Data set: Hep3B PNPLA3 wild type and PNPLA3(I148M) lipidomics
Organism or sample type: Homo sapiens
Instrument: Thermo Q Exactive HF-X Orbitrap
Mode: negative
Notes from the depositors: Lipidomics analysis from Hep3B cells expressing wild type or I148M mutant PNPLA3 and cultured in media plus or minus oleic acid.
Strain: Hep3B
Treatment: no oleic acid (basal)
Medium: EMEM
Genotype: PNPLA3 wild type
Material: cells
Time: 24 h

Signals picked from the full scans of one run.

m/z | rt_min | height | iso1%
362.876 | 25.07 | 9.5e4 | 24
260.916 | 25.07 | 9.1e4 | -
424.911 | 25.07 | 8.2e4 | -
408.934 | 25.07 | 4.4e4 | -
258.917 | 25.07 | 3.9e4 | -
246.960 | 25.07 | 3.9e4 | -
810.529 | 25.07 | 3.8e4 | 49
216.981 | 25.09 | 4.6e4 | -
203.928 | 25.09 | 4.3e4 | -
202.928 | 25.11 | 3.5e5 | -
288.140 | 25.11 | 1.3e5 | 15
246.093 | 25.11 | 3.7e4 | -
220.877 | 25.12 | 2.5e5 | -
219.878 | 25.14 | 2.4e5 | -
216.879 | 25.14 | 1.9e5 | -
440.889 | 25.14 | 5.8e4 | -
673.482 | 25.14 | 4.9e4 | 57
508.876 | 25.14 | 4.6e4 | -
372.901 | 25.16 | 1.2e5 | 9
647.466 | 25.16 | 4.5e4 | -
203.060 | 25.17 | 2.1e5 | 8
502.859 | 25.17 | 5.6e4 | -
256.874 | 25.17 | 4.9e4 | -
570.847 | 25.17 | 4.4e4 | -
804.576 | 25.19 | 8.3e4 | 48
434.872 | 25.19 | 7.4e4 | -
776.546 | 25.19 | 7.0e4 | 55
232.764 | 25.22 | 1.6e5 | -
234.761 | 25.22 | 1.1e5 | -
230.766 | 25.22 | 8.9e4 | -
236.759 | 25.22 | 4.1e4 | -
311.169 | 25.24 | 3.2e5 | -
361.890 | 25.24 | 3.1e5 | -
204.940 | 25.24 | 2.8e5 | -
214.379 | 25.24 | 2.6e5 | -
322.887 | 25.24 | 2.5e5 | -
221.878 | 25.24 | 2.0e5 | -
202.939 | 25.24 | 1.9e5 | -
365.884 | 25.24 | 1.8e5 | -
235.085 | 25.24 | 1.8e5 | -
317.965 | 25.24 | 1.8e5 | -
325.184 | 25.24 | 1.7e5 | -
324.882 | 25.24 | 1.6e5 | -
209.926 | 25.24 | 1.5e5 | -
340.859 | 25.24 | 1.5e5 | -
214.879 | 25.24 | 1.4e5 | -
218.878 | 25.24 | 1.4e5 | -
260.916 | 25.24 | 1.3e5 | -
247.983 | 25.24 | 1.2e5 | -
217.112 | 25.24 | 1.1e5 | -
319.889 | 25.24 | 1.0e5 | -
206.942 | 25.24 | 9.9e4 | -
486.996 | 25.24 | 9.7e4 | -
245.983 | 25.24 | 9.7e4 | -
285.908 | 25.24 | 9.3e4 | -
302.833 | 25.24 | 8.7e4 | -
227.894 | 25.24 | 8.5e4 | -
237.080 | 25.24 | 7.7e4 | -
203.936 | 25.24 | 6.8e4 | -
392.870 | 25.24 | 6.7e4 | -
217.988 | 25.24 | 6.5e4 | -
203.941 | 25.24 | 6.2e4 | -
297.153 | 25.24 | 6.1e4 | -
290.897 | 25.24 | 6.0e4 | -
204.956 | 25.24 | 5.6e4 | -
230.956 | 25.27 | 4.8e4 | -
228.906 | 25.27 | 4.8e4 | -
242.994 | 25.29 | 6.3e4 | -
256.955 | 25.29 | 6.0e4 | -
210.897 | 25.30 | 8.0e4 | -
212.895 | 25.30 | 5.8e4 | -
228.905 | 25.44 | 4.5e4 | -
